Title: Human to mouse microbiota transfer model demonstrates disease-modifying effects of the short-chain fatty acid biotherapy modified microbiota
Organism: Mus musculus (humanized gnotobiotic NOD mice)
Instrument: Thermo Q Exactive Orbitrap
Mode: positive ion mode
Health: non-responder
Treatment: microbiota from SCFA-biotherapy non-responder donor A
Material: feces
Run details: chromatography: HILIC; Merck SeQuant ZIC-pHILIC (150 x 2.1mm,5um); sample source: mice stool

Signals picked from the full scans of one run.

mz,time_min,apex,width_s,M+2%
178.0714,13.02,2.6e6,16,-
161.0924,13.02,2.1e6,15,-
160.1515,13.02,2.1e6,16,-
168.0643,13.02,1.0e6,20,-
329.1708,13.03,2.1e6,15,-
248.0749,13.03,1.8e6,15,-
289.1529,13.03,1.8e6,15,-
323.0646,13.03,1.2e6,15,-
319.1623,13.03,1.1e6,9,-
411.2244,13.03,1.1e6,35,-
88.0758,13.03,1.1e6,20,-
119.0493,13.03,1.1e6,14,-
341.1708,13.03,1.0e6,39,-
460.2410,13.03,9.5e5,16,-
203.1033,13.05,3.7e6,26,-
347.1246,13.05,3.3e6,40,-
188.1035,13.05,3.0e6,21,-
202.1081,13.05,2.9e6,37,-
218.1397,13.05,2.7e6,20,-
318.1168,13.05,2.6e6,14,-
324.1301,13.05,2.2e6,139,-
146.1057,13.05,1.1e6,6,-
385.1733,13.05,1.0e6,31,-
330.1164,13.06,4.9e6,23,-
192.1090,13.06,4.3e6,15,-
277.1229,13.06,4.1e6,26,-
123.0443,13.06,1.4e6,15,-
254.1239,13.06,1.4e6,31,-
403.1824,13.06,1.4e6,38,-
289.1118,13.06,1.2e6,28,-
296.1132,13.06,9.7e5,33,-
399.1877,13.08,1.5e6,26,-
147.0769,13.08,1.2e6,24,-
183.0771,13.08,1.0e6,23,-
333.1932,13.08,9.8e5,16,-
282.1197,13.09,4.8e6,26,-
348.1457,13.09,2.9e6,15,-
298.1019,13.09,1.8e6,25,-
400.1714,13.09,1.7e6,22,-
332.1475,13.09,1.1e6,13,-
397.1612,13.09,1.1e6,15,-
231.1456,13.11,1.7e6,16,-
298.1290,13.11,1.2e6,32,-
197.0905,13.12,2.8e6,20,-
296.1356,13.12,2.0e6,79,-
225.0374,13.12,1.9e6,18,-
297.1194,13.12,1.1e6,22,-
315.1177,13.12,9.7e5,40,-
100.0758,13.12,9.5e5,27,-
220.0822,13.14,4.7e6,19,-
302.0868,13.14,2.0e6,36,-
260.1485,13.16,3.6e6,15,-
176.1115,13.16,1.9e6,15,-
390.1068,13.16,1.1e6,20,-
188.0359,13.17,2.3e6,17,-
321.1483,13.17,1.9e6,37,-
336.0921,13.17,1.6e6,20,-
314.1095,13.19,4.9e6,19,-
172.0675,13.19,1.5e6,17,-
300.1207,13.19,1.2e6,40,-
415.1727,13.20,1.8e6,23,-
388.1365,13.20,1.3e6,22,-
319.1004,13.22,4.2e6,53,-
410.1935,13.22,9.9e5,16,-
244.1184,13.23,2.0e6,20,-
361.1987,13.23,1.0e6,15,-
262.0926,13.25,1.9e6,28,-
313.1156,13.25,1.1e6,15,-
399.1795,13.25,1.1e6,10,-
345.1788,13.25,1.1e6,23,-
301.1521,13.26,3.4e6,18,-
239.1509,13.26,2.4e6,14,-
187.0721,13.26,1.6e6,38,-
280.2124,13.26,1.3e6,18,-
259.1401,13.26,1.1e6,14,-
148.0431,13.26,1.0e6,14,-
190.1192,13.28,3.0e6,13,-
301.1032,13.28,1.6e6,27,-
430.1577,13.28,1.6e6,37,-
286.1763,13.28,1.4e6,18,-
267.1350,13.31,3.5e6,30,-
222.1340,13.31,1.3e6,13,-
316.1569,13.31,1.1e6,11,-
287.1242,13.32,4.4e6,48,-
290.1503,13.32,2.1e6,13,-
362.1439,13.32,1.9e6,24,-
332.0959,13.32,1.9e6,24,-
374.1442,13.32,1.6e6,16,-
302.1225,13.32,1.2e6,37,-
203.1398,13.34,4.5e6,15,-
387.1896,13.34,1.8e6,28,-
363.1592,13.34,1.3e6,16,-
194.1031,13.35,4.6e6,25,-
380.1820,13.35,4.2e6,23,-
246.1344,13.37,2.4e6,17,-
338.1422,13.37,1.7e6,16,-
351.1301,13.37,1.5e6,25,-
355.1867,13.37,1.2e6,27,-
404.2510,13.37,9.6e5,19,-
329.1472,13.38,1.1e6,21,-
